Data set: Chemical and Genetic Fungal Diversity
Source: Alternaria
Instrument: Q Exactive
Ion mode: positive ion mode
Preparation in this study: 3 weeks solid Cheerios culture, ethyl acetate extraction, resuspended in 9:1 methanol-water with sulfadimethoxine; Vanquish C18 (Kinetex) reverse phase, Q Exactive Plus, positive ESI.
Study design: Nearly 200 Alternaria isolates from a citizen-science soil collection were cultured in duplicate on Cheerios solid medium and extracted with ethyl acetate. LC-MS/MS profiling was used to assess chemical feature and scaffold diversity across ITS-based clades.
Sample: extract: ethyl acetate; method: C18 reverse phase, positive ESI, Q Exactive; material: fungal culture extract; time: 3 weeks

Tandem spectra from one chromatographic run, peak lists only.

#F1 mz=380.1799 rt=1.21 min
mz,intensity
60.056,1
81.070,1
139.073,5
142.018,2
147.076,1
151.073,6
160.028,9
210.076,2
272.081,2
278.148,100
279.151,10
293.046,1
304.163,15
305.166,2
334.174,11
361.157,3
362.168,32
363.171,3
380.179,68

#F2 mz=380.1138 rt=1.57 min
mz,intensity
118.065,2
130.065,4
139.073,11
148.075,2
151.073,14
168.066,3
172.076,3
178.042,4
190.087,6
210.076,4
245.024,5
254.034,3
257.024,14
257.089,2
258.008,2
269.024,3
278.148,24
279.151,2
287.035,78
288.038,7
299.035,100
300.039,11
304.163,4
317.045,31
318.048,4
334.175,4
335.056,12
362.169,10

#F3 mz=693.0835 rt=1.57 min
mz,intensity
257.089,2
357.038,100
358.041,22
359.035,88
360.038,8

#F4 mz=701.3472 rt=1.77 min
mz,intensity
261.120,3
278.147,3
316.161,4
344.158,83
345.162,9
362.169,100
363.172,14

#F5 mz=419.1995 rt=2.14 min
mz,intensity
57.070,1
71.086,3
84.081,9
85.101,1
123.117,4
139.073,6
148.062,5
149.024,3
161.055,6
166.159,1
181.049,5
193.082,3
205.081,55
206.084,1
221.042,3
237.107,15
249.107,100
250.110,6
286.127,3
298.202,14
419.199,18

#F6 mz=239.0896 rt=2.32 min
mz,intensity
57.070,1
70.065,5
89.060,2
95.049,2
111.081,1
115.039,2
123.044,3
125.023,4
125.060,3
139.039,3
139.076,2
140.047,11
142.050,4
145.029,3
153.091,9
155.070,9
177.055,15
177.088,2
178.058,3
180.102,3
181.051,1
181.086,5
198.113,100
199.060,6
199.116,5
221.077,1
222.125,2
239.089,11

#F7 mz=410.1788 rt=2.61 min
mz,intensity
89.107,5
139.073,52
151.073,100
152.078,4
153.088,13
163.073,4
165.089,4
168.066,29
169.083,27
183.099,27
185.048,4
192.066,24
195.099,7
201.109,5
203.059,10
210.076,76
211.028,4
211.080,6
221.070,4
227.125,9
229.038,26
239.059,14
247.049,14
257.069,12
348.141,9
360.141,12
392.167,4
393.123,10

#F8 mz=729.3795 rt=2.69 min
mz,intensity
70.065,1
203.080,1
237.044,1
238.075,3
254.070,3
261.121,3
279.994,2
282.065,12
283.068,1
297.064,2
298.005,7
300.076,4
316.164,3
344.158,80
345.161,8
358.173,3
376.184,100
377.187,12
487.084,1
489.155,6
490.160,1
504.153,3
505.092,2

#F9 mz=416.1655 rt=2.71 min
mz,intensity
58.065,4
70.065,1
89.060,3
121.065,3
123.117,2
133.086,3
161.055,13
193.081,2
200.092,1
202.048,6
202.107,2
205.081,11
216.123,4
231.052,1
237.107,83
238.110,4
246.074,6
249.107,2
312.172,2
323.176,2
341.187,2
359.196,2
369.181,2
370.184,1
371.229,2
384.139,10
385.144,1
416.166,100

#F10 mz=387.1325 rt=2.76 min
mz,intensity
56.965,2
169.053,2
187.064,11
195.032,1
205.075,3
213.043,21
214.047,1
231.054,100
232.058,6
236.059,1
249.065,59
250.068,3
254.070,8
272.081,3
369.122,3
387.134,50

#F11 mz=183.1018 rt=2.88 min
mz,intensity
69.034,18
93.070,8
95.049,6
95.086,15
97.065,6
105.070,9
109.065,6
109.101,18
113.964,10
119.086,13
123.044,12
123.080,17
125.060,8
131.974,5
137.096,88
138.100,5
139.075,15
140.070,6
141.055,4
147.081,13
151.073,6
155.107,8
159.969,4
165.055,7
165.091,100
166.097,6
167.070,6
183.104,53

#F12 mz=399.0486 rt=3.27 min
mz,intensity
57.070,1
102.091,1
123.116,1
139.073,1
148.075,1
151.073,2
190.048,1
202.048,3
220.058,2
232.058,3
235.097,1
247.087,2
248.090,4
261.019,1
263.058,1
265.097,1
266.101,4
267.103,1
299.100,2
303.029,3
304.032,1
335.183,1
339.027,38
340.030,4
357.096,1
367.209,1
381.105,2
399.049,100

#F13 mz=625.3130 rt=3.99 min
mz,intensity
137.133,1
157.990,1
176.001,2
254.084,2
270.079,1
294.114,1
296.130,1
308.184,1
309.102,5
310.106,2
312.125,1
320.094,2
322.110,11
323.114,1
338.104,11
339.112,7
340.120,100
341.123,10
356.112,1
357.123,4
358.130,7
380.139,2
381.147,14
382.150,2
521.244,3
522.249,2
607.307,1
625.314,4

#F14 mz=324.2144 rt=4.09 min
mz,intensity
323.202,12
324.214,100

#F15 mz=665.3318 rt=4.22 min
mz,intensity
266.107,7
267.087,1
284.117,6
285.101,6
303.112,3
334.132,6
336.179,1
352.143,59
353.146,6
367.108,1
370.154,100
371.157,10
393.170,11
394.173,1
647.321,2
665.333,46

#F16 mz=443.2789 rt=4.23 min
mz,intensity
85.065,17
95.049,9
95.086,10
113.060,15
123.044,17
123.080,11
137.096,8
165.091,20
179.107,10
183.117,12
185.133,19
191.107,8
209.133,9
223.148,18
227.143,10
245.154,15
265.159,20
283.169,100
284.173,14
285.185,16
301.180,13
311.201,12
313.217,8
367.227,12
389.248,10
407.258,22
425.269,49
426.273,9

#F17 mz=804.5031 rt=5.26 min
mz,intensity
258.138,2
276.148,1
294.137,8
312.148,53
313.151,5
330.159,28
331.162,3
335.164,9
336.167,1
353.175,2
477.300,3
531.311,2
549.321,100
550.325,21
590.347,2

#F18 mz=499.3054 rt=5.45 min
mz,intensity
59.049,9
69.070,14
81.070,8
95.086,10
97.065,19
99.044,10
107.086,18
109.101,8
121.101,9
123.081,35
123.117,8
124.084,14
135.081,9
137.096,47
153.091,17
177.091,11
215.143,11
216.147,12
349.216,25
373.238,8
435.286,9
463.283,36
464.287,8
470.299,11
471.301,11
481.294,100
482.297,18
499.298,97

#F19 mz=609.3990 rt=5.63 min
mz,intensity
69.070,39
81.070,50
85.028,55
95.086,89
107.086,98
109.101,100
111.080,48
119.086,41
121.101,73
123.080,45
123.117,75
133.101,44
147.117,48
159.117,42
173.132,41
193.122,61
211.132,56
213.112,41
239.127,46
257.137,42
285.186,44
287.201,80
327.232,42
345.242,43
411.326,45
429.336,39
573.379,57
609.406,51

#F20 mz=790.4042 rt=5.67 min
mz,intensity
71.049,2
83.049,5
101.060,2
175.016,14
181.061,1
199.072,13
200.075,3
227.047,1
231.078,5
232.100,1
233.106,2
275.068,7
296.103,3
297.106,2
298.118,1
314.114,4
315.116,2
331.131,93
332.134,9
387.193,100
388.197,13

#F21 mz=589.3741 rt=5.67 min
mz,intensity
85.028,18
95.086,36
97.065,19
97.101,20
99.044,16
107.086,34
109.101,24
111.081,38
113.096,26
121.101,23
123.080,19
123.117,17
125.096,26
137.096,15
175.112,16
193.122,23
213.112,32
233.154,22
239.128,37
257.137,35
275.149,38
285.186,26
287.201,21
313.216,37
315.232,50
325.216,23
409.310,26
589.380,100

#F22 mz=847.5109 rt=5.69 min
mz,intensity
71.049,3
83.049,7
101.060,3
175.016,23
227.047,1
231.078,6
247.170,1
275.068,9
331.130,100
332.134,8
359.222,1
387.193,65
388.197,8
425.306,1
443.318,1

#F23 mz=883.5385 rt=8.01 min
mz,intensity
400.206,10
402.222,6
416.199,3
418.217,11
419.175,4
433.191,4
447.207,3
454.253,18
455.257,3
472.264,73
473.268,11
522.229,4
526.311,7
579.301,20
580.304,5
593.317,8
607.333,4
649.343,5
651.357,5
739.424,19
740.428,6
741.441,3
793.472,3
811.483,47
812.486,16
813.499,3
865.529,4
883.540,100

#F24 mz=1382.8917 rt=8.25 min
mz,intensity
156.138,12
184.133,35
187.108,6
199.144,30
201.123,6
227.139,32
242.150,6
253.155,63
271.165,36
300.192,11
324.228,9
340.223,12
352.223,49
353.226,6
366.239,26
370.233,43
384.249,26
385.247,8
468.281,19
483.318,83
484.321,12
537.304,7
568.370,100
569.373,13
798.496,65
799.499,13
907.586,7
1164.688,6

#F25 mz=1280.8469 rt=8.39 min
mz,intensity
156.138,8
184.133,25
199.144,6
239.139,7
253.155,43
271.165,18
286.176,8
310.212,8
338.207,61
339.210,6
352.223,7
356.218,60
357.221,5
366.238,4
370.233,5
371.229,5
384.249,4
469.302,74
470.305,9
483.317,4
497.333,5
554.354,100
555.357,14
568.370,4
596.404,6
667.438,36
668.441,6
780.521,12

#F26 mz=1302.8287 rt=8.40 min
mz,intensity
463.289,1
490.299,1
545.341,1
548.342,2
647.410,1
661.425,2
732.460,1
756.497,1
774.508,3
775.515,1
819.532,1
845.545,2
902.567,2
930.590,1
971.588,1
1032.668,1
1073.656,2
1098.688,3
1099.690,1
1170.748,1
1182.750,1
1200.759,11
1201.761,4
1242.803,1
1272.819,1
1284.817,2
1285.820,1
1302.828,100

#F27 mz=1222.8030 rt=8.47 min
mz,intensity
86.096,5
101.071,1
142.122,3
143.118,5
170.117,28
171.111,3
171.149,1
199.144,4
213.160,2
241.155,79
242.157,5
280.166,1
284.197,4
298.212,3
312.228,21
340.223,100
341.226,9
369.249,2
453.307,74
454.310,9
538.360,98
539.363,14
651.443,36
652.446,7
764.526,12
765.529,3
883.587,1
1021.628,3

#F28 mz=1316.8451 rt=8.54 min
mz,intensity
364.220,1
477.304,2
504.315,2
562.356,4
647.410,2
675.439,4
732.461,1
770.512,1
788.523,6
789.526,1
833.545,2
834.534,2
842.544,1
859.560,2
898.571,1
916.582,4
917.583,1
944.604,2
1046.683,1
1087.671,3
1094.689,1
1112.704,4
1113.704,1
1196.764,2
1214.774,13
1215.776,5
1298.834,2
1316.842,100

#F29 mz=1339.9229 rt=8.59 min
mz,intensity
156.138,6
159.113,4
184.133,21
187.108,6
199.144,6
253.154,38
254.158,2
271.165,18
298.213,3
300.191,10
312.228,2
324.228,9
342.238,4
352.223,59
353.226,5
370.233,54
371.236,5
385.244,6
483.317,70
484.320,9
498.329,3
568.370,100
569.373,16
681.453,45
682.456,8
794.537,24
795.539,6
1093.686,5

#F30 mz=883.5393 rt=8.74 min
mz,intensity
400.206,10
402.222,4
416.198,3
418.217,10
419.175,4
433.192,4
447.206,3
454.253,18
455.256,3
472.264,69
473.268,12
522.230,4
526.311,7
579.301,20
580.304,4
593.317,8
607.333,4
649.341,5
651.358,5
739.425,18
740.428,6
741.438,3
793.471,3
811.482,48
812.486,18
813.497,3
865.528,5
883.539,100
